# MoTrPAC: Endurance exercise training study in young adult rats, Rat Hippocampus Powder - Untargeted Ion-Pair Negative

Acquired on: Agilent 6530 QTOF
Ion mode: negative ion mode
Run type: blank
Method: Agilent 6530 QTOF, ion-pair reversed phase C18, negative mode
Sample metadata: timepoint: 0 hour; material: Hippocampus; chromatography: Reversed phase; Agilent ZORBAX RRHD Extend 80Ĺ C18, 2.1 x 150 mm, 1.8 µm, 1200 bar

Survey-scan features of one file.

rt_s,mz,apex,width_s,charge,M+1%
121,816.929,1.7e3,26,-,-
121,475.970,1.3e3,49,-,-
121,622.003,1.2e3,50,-,-
121,457.999,1.2e3,12,-,-
121,436.073,1.2e3,49,-,-
121,646.987,1.1e3,38,-,-
121,563.989,1.0e3,22,-,-
121,880.959,9.5e2,11,-,-
121,615.919,9.4e2,7,-,-
121,577.936,8.9e2,14,-,-
121,657.948,8.5e2,14,-,-
121,471.971,8.2e2,18,-,-
121,715.884,7.6e2,7,-,-
122,564.985,1.6e3,53,-,-
122,682.958,1.4e3,47,-,-
122,551.031,1.3e3,27,-,-
122,712.880,1.2e3,10,-,-
122,808.848,1.2e3,10,-,-
122,884.977,1.1e3,16,-,-
122,752.904,1.0e3,20,-,-
122,654.836,1.0e3,11,-,-
122,890.844,1.0e3,11,-,-
122,812.835,9.6e2,10,-,-
123,878.962,1.7e3,36,-,-
123,721.978,1.4e3,22,-,-
123,612.901,1.4e3,10,-,-
123,452.915,1.3e3,7,-,-
123,478.980,1.2e3,40,-,-
123,744.990,1.2e3,52,-,-
123,812.852,1.1e3,9,-,-
123,553.972,1.0e3,38,-,-
123,115.920,8.8e2,15,-,-
123,659.931,8.7e2,15,-,-
123,631.874,8.6e2,10,-,-
123,697.988,7.5e2,12,-,-
124,712.872,1.6e3,17,-,-
124,754.923,1.1e3,6,-,-
124,533.919,1.1e3,20,-,-
124,617.917,1.1e3,19,-,-
124,672.936,1.1e3,31,-,-
124,642.963,1.0e3,18,-,-
124,880.947,1.0e3,12,-,-
124,132.923,1.0e3,26,-,-
124,954.947,8.1e2,31,-,-
124,635.972,7.9e2,9,-,-
125,778.988,2.1e3,38,-,-
125,514.952,1.7e3,59,-,-
125,772.909,1.5e3,36,-,-
125,538.931,1.4e3,7,-,-
125,776.906,1.2e3,20,-,-
125,574.835,1.2e3,9,-,-
125,718.957,1.1e3,7,-,-
125,726.990,1.1e3,15,-,-
125,454.897,1.1e3,10,-,-
125,232.869,1.0e3,18,-,-
125,867.008,1.0e3,14,-,-
125,653.935,1.0e3,18,-,-
125,474.853,9.9e2,7,-,-
125,836.935,9.8e2,9,-,-
125,695.904,9.8e2,10,-,-
125,832.909,9.2e2,8,-,-
125,552.946,9.1e2,11,-,-
125,438.969,8.9e2,31,-,-
125,850.890,8.8e2,18,-,-
125,735.923,8.5e2,12,-,-
125,370.917,8.2e2,8,-,-
126,796.890,1.7e3,53,-,-
126,628.872,1.6e3,72,-,-
126,714.891,1.6e3,27,-,-
126,469.029,1.5e3,60,-,-
126,709.020,1.2e3,55,-,-
126,593.945,1.1e3,11,-,-
126,483.979,9.9e2,9,-,-
126,804.967,8.7e2,9,-,-
126,826.992,8.7e2,16,-,-
127,698.924,1.8e3,7,-,-
127,794.869,1.2e3,20,-,-
127,782.921,1.1e3,22,-,-
128,830.810,1.1e3,24,-,-
128,960.963,8.8e2,36,-,-
128,750.911,8.6e2,19,-,-
129,648.825,8.1e2,8,-,-
130,896.936,1.5e3,15,-,-
130,730.836,1.4e3,43,-,-
130,456.934,1.1e3,13,-,-
130,980.931,9.7e2,22,-,-
130,775.919,8.9e2,12,-,-
130,902.949,8.5e2,13,-,-
131,690.910,1.9e3,49,-,-
131,715.961,1.4e3,21,-,-
131,785.006,1.4e3,48,-,-
131,854.915,1.3e3,23,-,-
131,898.930,1.2e3,45,-,-
131,804.976,1.2e3,10,-,-
131,628.018,1.1e3,8,-,-
131,798.889,1.1e3,21,-,-
131,382.012,1.0e3,60,-,-
131,630.882,1.0e3,11,-,-
131,896.853,9.2e2,10,-,-
131,834.806,8.5e2,16,-,-
131,800.874,8.5e2,8,-,-
131,744.931,7.9e2,7,-,-
132,708.880,1.7e3,24,-,-
132,834.903,1.6e3,6,-,-
132,838.948,1.5e3,32,-,-
132,678.952,1.5e3,55,-,-
132,560.968,1.4e3,40,-,-
132,478.878,1.4e3,38,-,-
132,620.932,1.3e3,28,-,-
132,559.964,1.2e3,24,-,-
132,654.932,1.2e3,6,-,-
132,860.990,1.2e3,52,-,-
132,974.916,1.1e3,17,-,-
132,780.941,9.7e2,16,-,-
132,1054.925,8.8e2,10,-,-
132,771.909,8.0e2,8,-,-
133,550.952,1.8e3,41,-,-
133,794.883,1.2e3,14,-,-
133,872.883,1.2e3,13,-,-
133,659.940,1.1e3,14,-,-
133,822.946,1.0e3,15,-,-
133,726.847,1.0e3,25,-,-
133,214.859,9.8e2,11,-,-
133,982.020,9.6e2,58,-,-
133,232.869,9.5e2,10,-,-
133,676.932,9.5e2,12,-,-
133,602.966,9.4e2,19,-,-
133,892.909,8.6e2,9,-,-
133,447.920,8.3e2,17,-,-
133,970.845,7.9e2,22,-,-
134,733.931,1.3e3,18,-,-
134,890.921,1.3e3,45,-,-
134,410.943,1.2e3,7,-,-
134,880.958,1.1e3,17,-,-
134,542.987,1.1e3,17,-,-
134,635.961,9.5e2,15,-,-
134,637.874,9.4e2,29,-,-
134,558.881,7.7e2,8,-,-
135,710.875,1.6e3,25,1,49
135,552.944,1.2e3,6,-,-
135,892.847,1.2e3,17,-,-
135,657.953,1.1e3,4,-,-
135,143.992,9.2e2,19,-,-
135,590.937,8.8e2,13,-,-
135,936.920,8.2e2,9,-,-
135,757.954,8.0e2,13,-,-
135,709.887,7.4e2,9,-,-
136,610.905,1.7e3,44,-,-
136,718.886,1.4e3,25,-,-
136,734.852,1.0e3,17,-,-
136,810.842,9.9e2,26,-,-
136,704.923,9.7e2,10,-,-
136,590.793,8.6e2,18,-,-
136,653.932,8.4e2,6,-,-
137,632.888,2.0e3,35,-,-
137,618.920,1.6e3,14,-,-
137,778.915,1.6e3,9,-,-
137,554.965,1.4e3,8,-,-
137,596.953,1.4e3,25,-,-
137,730.930,1.3e3,7,-,-
137,808.841,1.1e3,9,-,-
137,570.922,1.0e3,21,-,-
137,744.982,1.0e3,7,-,-
137,920.950,9.3e2,27,-,-
137,560.886,8.3e2,16,-,-
137,912.833,8.3e2,20,-,-
137,508.935,7.7e2,6,-,-
138,650.931,2.0e3,63,1,33
138,572.834,1.7e3,9,-,-
138,698.927,1.7e3,9,-,-
138,636.968,1.3e3,33,-,-
138,530.916,1.3e3,20,-,-
138,776.917,1.2e3,20,-,-
138,575.950,1.2e3,19,-,-
138,559.971,1.1e3,14,-,-
138,580.930,1.0e3,8,-,-
138,656.834,1.0e3,28,-,-
138,531.914,9.7e2,15,-,-
138,428.929,9.7e2,10,-,-
138,894.848,9.2e2,21,-,-
138,879.961,7.9e2,8,-,-
138,595.946,7.8e2,9,-,-
139,554.872,1.8e3,83,1,37
139,572.841,1.6e3,7,-,-
139,612.907,1.5e3,40,-,-
139,305.023,1.5e3,14,-,-
139,554.970,1.3e3,47,-,-
139,611.922,1.3e3,35,-,-
139,728.843,1.2e3,8,-,-
139,718.966,1.1e3,13,-,-
139,660.941,1.1e3,19,-,-
139,872.945,1.0e3,54,-,-
139,283.265,9.8e2,36,-,-
139,669.005,9.2e2,28,-,-
139,641.971,8.4e2,10,-,-
139,748.819,8.3e2,6,-,-
139,758.939,8.0e2,13,-,-
140,716.886,1.7e3,37,-,-
140,774.916,1.7e3,61,-,-
140,528.903,1.3e3,25,-,-
140,440.967,1.1e3,32,-,-
140,797.962,1.1e3,29,-,-
140,732.835,8.9e2,5,-,-
140,681.952,8.4e2,10,-,-
140,159.940,8.2e2,33,-,-
140,770.802,7.7e2,5,-,-
140,633.955,7.6e2,10,-,-
140,832.854,7.6e2,9,-,-
141,410.938,1.5e3,20,-,-
141,716.892,1.4e3,7,-,-
141,792.886,1.2e3,11,-,-
141,477.966,9.1e2,9,-,-
141,660.929,9.0e2,14,-,-
141,851.908,8.1e2,10,-,-
141,544.872,7.7e2,8,-,-
141,477.987,7.4e2,6,-,-
142,636.878,2.0e3,57,-,-
142,593.951,1.5e3,16,-,-
142,218.007,1.1e3,9,-,-
142,754.945,9.5e2,6,-,-
142,834.890,9.5e2,6,-,-
142,622.978,9.5e2,17,-,-
142,490.831,9.2e2,19,-,-
142,507.927,8.0e2,9,-,-
143,452.916,1.3e3,20,-,-
143,772.917,1.3e3,8,-,-
143,736.931,1.1e3,9,-,-
143,496.930,8.7e2,27,-,-
143,890.846,8.6e2,14,-,-
143,782.926,8.4e2,16,-,-
143,832.820,8.4e2,6,-,-
144,630.873,1.3e3,18,-,-
144,814.857,1.1e3,17,-,-
144,650.841,9.7e2,15,-,-
144,669.941,7.5e2,15,-,-
145,790.881,1.4e3,47,-,-
145,744.991,1.3e3,32,-,-
145,694.912,1.3e3,45,-,-
145,687.913,1.2e3,28,-,-
145,876.875,8.3e2,12,-,-
145,786.870,7.7e2,7,-,-
146,700.921,1.4e3,11,-,-
146,733.934,8.9e2,9,-,-
146,590.865,8.3e2,11,-,-
147,896.937,1.4e3,20,-,-
147,712.874,1.4e3,9,-,-
147,752.908,9.9e2,16,-,-
147,611.916,9.7e2,7,-,-
147,540.991,8.8e2,9,-,-
147,578.873,7.7e2,12,-,-
148,769.912,1.3e3,32,-,-
148,214.859,1.0e3,19,-,-
148,852.908,9.6e2,34,-,-
148,751.934,9.3e2,11,-,-
148,836.894,9.1e2,8,-,-
148,570.839,8.8e2,15,-,-
148,771.904,7.6e2,8,-,-
148,828.822,7.5e2,10,-,-
149,858.917,1.2e3,33,-,-
149,794.868,1.0e3,13,-,-
149,662.931,9.9e2,19,-,-
149,477.962,8.4e2,11,-,-
149,784.861,7.9e2,6,-,-
150,217.854,1.5e3,60,-,-
150,296.901,1.1e3,8,-,-
150,653.924,9.3e2,15,-,-
150,760.951,9.2e2,31,-,-
150,1039.929,8.4e2,36,-,-
150,525.906,7.5e2,11,-,-
151,698.935,1.9e3,33,-,-
151,472.862,1.4e3,8,-,-
151,718.878,1.3e3,36,-,-
151,564.988,1.3e3,22,-,-
151,780.936,1.1e3,8,-,-
151,305.023,1.1e3,5,-,-
151,232.870,1.1e3,7,-,-
151,734.853,1.0e3,6,-,-
151,552.947,9.7e2,6,-,-
151,390.965,9.5e2,6,-,-
151,530.912,9.0e2,27,-,-
151,808.919,7.9e2,15,-,-
151,704.978,7.7e2,4,-,-
151,810.838,7.6e2,11,-,-
152,634.892,1.6e3,9,-,-
152,693.920,1.5e3,21,-,-
152,575.940,1.4e3,9,-,-
152,608.912,1.4e3,23,-,-
152,692.919,1.3e3,8,-,-
152,838.950,1.2e3,19,-,-
152,572.942,1.1e3,31,-,-
152,772.907,1.1e3,7,-,-
152,454.895,1.1e3,14,-,-
152,758.940,1.0e3,18,-,-
152,447.917,9.1e2,5,-,-
152,642.968,8.7e2,17,-,-
152,730.929,8.7e2,10,-,-
152,627.873,8.4e2,5,-,-
152,789.869,8.2e2,10,-,-
152,850.906,7.5e2,14,-,-
153,611.923,1.7e3,21,-,-
153,762.962,1.6e3,31,-,-
153,696.917,1.4e3,8,1,55
153,736.929,1.1e3,6,-,-
153,890.920,1.1e3,9,-,-
153,687.908,1.0e3,13,-,-
153,475.971,1.0e3,48,-,-
153,617.917,9.2e2,9,-,-
153,689.908,8.8e2,40,-,-
153,365.917,8.8e2,14,-,-
153,709.884,8.8e2,8,-,-
153,1079.939,7.6e2,29,-,-
154,511.951,1.9e3,21,-,-
154,560.881,1.2e3,6,-,-
154,676.939,1.2e3,53,-,-
154,560.970,1.1e3,9,-,-
154,834.898,1.1e3,20,-,-
154,876.889,9.9e2,40,-,-
154,496.876,9.7e2,9,-,-
154,556.869,9.6e2,24,-,-
154,851.917,8.1e2,14,-,-
155,756.943,1.5e3,39,-,-
155,714.891,1.3e3,12,-,-
155,776.908,1.1e3,21,-,-
155,695.912,1.0e3,15,-,-
155,812.848,9.6e2,20,-,-
155,490.831,8.4e2,12,-,-
157,613.913,8.8e2,13,-,-
157,638.870,8.2e2,6,-,-
158,675.951,1.2e3,37,-,-
158,712.869,1.0e3,9,-,-
159,492.948,1.5e3,19,-,-
159,412.934,1.3e3,69,-,-
159,772.918,1.0e3,11,-,-
159,669.937,9.0e2,9,-,-
159,874.913,8.8e2,11,-,-
159,757.950,8.3e2,4,-,-
159,637.875,8.0e2,12,-,-
160,531.920,7.9e2,7,-,-
160,705.881,7.6e2,11,-,-
161,572.837,1.2e3,29,-,-
161,740.936,1.1e3,24,-,-
161,447.923,8.8e2,7,-,-
161,669.004,7.7e2,21,-,-
162,626.883,1.0e3,11,-,-
162,728.850,9.1e2,9,-,-
163,716.887,1.1e3,7,-,-
163,599.963,1.1e3,34,-,-
163,772.904,9.4e2,7,-,-
163,794.890,8.9e2,12,-,-
164,450.915,9.8e2,5,-,-
164,318.975,8.6e2,30,-,-
164,990.896,7.9e2,8,-,-
164,642.967,7.8e2,4,-,-
164,707.881,7.7e2,6,-,-
165,738.961,1.4e3,9,-,-
165,605.910,1.2e3,43,-,-
165,710.899,1.0e3,7,-,-
165,596.954,9.2e2,32,-,-
165,368.919,7.8e2,13,-,-
166,740.945,1.4e3,8,-,-
166,554.877,1.1e3,11,-,-
166,517.959,1.0e3,51,-,-
166,608.905,9.3e2,8,-,-
166,615.923,7.9e2,9,-,-
167,798.938,1.1e3,21,-,-
167,334.977,1.1e3,34,-,-
167,540.973,9.3e2,16,-,-
167,808.842,7.9e2,15,-,-
168,628.879,1.0e3,18,-,-
168,728.841,7.8e2,12,-,-
169,792.887,1.1e3,20,-,-
169,390.859,1.1e3,30,-,-
169,396.876,8.9e2,9,-,-
169,132.923,7.7e2,20,-,-
170,695.920,9.4e2,7,-,-
170,830.837,8.9e2,7,-,-
170,730.831,8.9e2,15,-,-
170,490.834,8.3e2,13,-,-
171,534.924,1.6e3,16,-,-
171,734.914,1.6e3,22,-,-
171,472.864,1.1e3,20,-,-
171,626.875,9.6e2,43,-,-
171,732.846,9.2e2,7,-,-
171,771.907,8.0e2,6,-,-
172,447.919,1.0e3,17,-,-
172,710.879,9.6e2,7,-,-
172,714.887,8.6e2,5,-,-
172,780.940,8.4e2,14,-,-
172,704.979,8.1e2,15,-,-
172,699.925,7.8e2,11,-,-
172,777.902,7.5e2,6,-,-
173,512.933,1.4e3,18,-,-
173,722.968,1.2e3,6,-,-
173,654.838,1.0e3,11,-,-
175,604.977,1.1e3,28,-,-
175,199.850,8.2e2,6,-,-
176,700.929,1.4e3,34,-,-
177,622.978,1.2e3,22,-,-
177,856.919,1.1e3,20,-,-
178,492.947,1.3e3,27,-,-
